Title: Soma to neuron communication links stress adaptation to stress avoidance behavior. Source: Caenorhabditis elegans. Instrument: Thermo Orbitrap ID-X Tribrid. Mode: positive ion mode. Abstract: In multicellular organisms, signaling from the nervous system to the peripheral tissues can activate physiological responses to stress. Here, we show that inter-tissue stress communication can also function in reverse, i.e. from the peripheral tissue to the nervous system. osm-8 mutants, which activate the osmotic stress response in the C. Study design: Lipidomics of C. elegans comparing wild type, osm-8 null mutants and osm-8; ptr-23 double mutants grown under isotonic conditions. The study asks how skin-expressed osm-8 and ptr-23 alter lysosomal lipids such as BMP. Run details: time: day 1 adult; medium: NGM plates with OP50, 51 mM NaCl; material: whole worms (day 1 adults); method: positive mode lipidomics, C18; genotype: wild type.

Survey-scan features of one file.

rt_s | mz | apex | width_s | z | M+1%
69 | 818.359 | 4.6e5 | 11 | - | -
69 | 414.983 | 2.8e5 | 20 | - | -
69 | 356.243 | 2.7e5 | 12 | - | -
69 | 257.138 | 2.6e5 | 132 | - | -
69 | 263.128 | 2.4e5 | 15 | - | -
69 | 532.290 | 2.4e5 | 15 | - | -
69 | 290.212 | 2.4e5 | 17 | - | -
69 | 367.284 | 2.3e5 | 29 | - | -
69 | 672.351 | 1.9e5 | 17 | - | -
71 | 298.201 | 2.0e6 | 6 | - | -
71 | 415.226 | 1.6e6 | 15 | 1 | 37
71 | 415.235 | 9.0e5 | 14 | - | -
71 | 415.183 | 6.5e5 | 15 | - | -
71 | 432.208 | 4.0e5 | 14 | - | -
71 | 486.285 | 3.2e5 | 17 | - | -
71 | 846.390 | 2.7e5 | 9 | - | -
71 | 513.180 | 2.2e5 | 17 | - | -
72 | 413.217 | 2.0e6 | 12 | 1 | 28
72 | 868.375 | 9.3e5 | 18 | - | -
72 | 467.348 | 7.6e5 | 8 | - | -
72 | 507.281 | 7.5e5 | 11 | - | -
72 | 416.196 | 7.4e5 | 9 | - | -
72 | 277.107 | 7.4e5 | 14 | - | -
72 | 530.344 | 6.9e5 | 6 | - | -
72 | 435.199 | 6.3e5 | 9 | - | -
72 | 250.119 | 6.1e5 | 8 | - | -
72 | 279.123 | 6.0e5 | 14 | - | -
72 | 269.175 | 5.4e5 | 31 | - | -
72 | 463.801 | 4.8e5 | 17 | - | -
72 | 286.201 | 4.7e5 | 9 | - | -
72 | 341.196 | 3.2e5 | 21 | - | -
72 | 476.264 | 3.2e5 | 18 | - | -
72 | 415.440 | 2.9e5 | 11 | - | -
72 | 502.279 | 2.8e5 | 24 | - | -
72 | 263.201 | 2.3e5 | 43 | - | -
72 | 483.249 | 2.1e5 | 12 | - | -
74 | 270.315 | 2.3e6 | 11 | 1 | 20
74 | 314.305 | 2.1e6 | 5 | - | -
74 | 446.254 | 1.3e6 | 18 | - | -
74 | 545.322 | 1.1e6 | 18 | 1 | 37
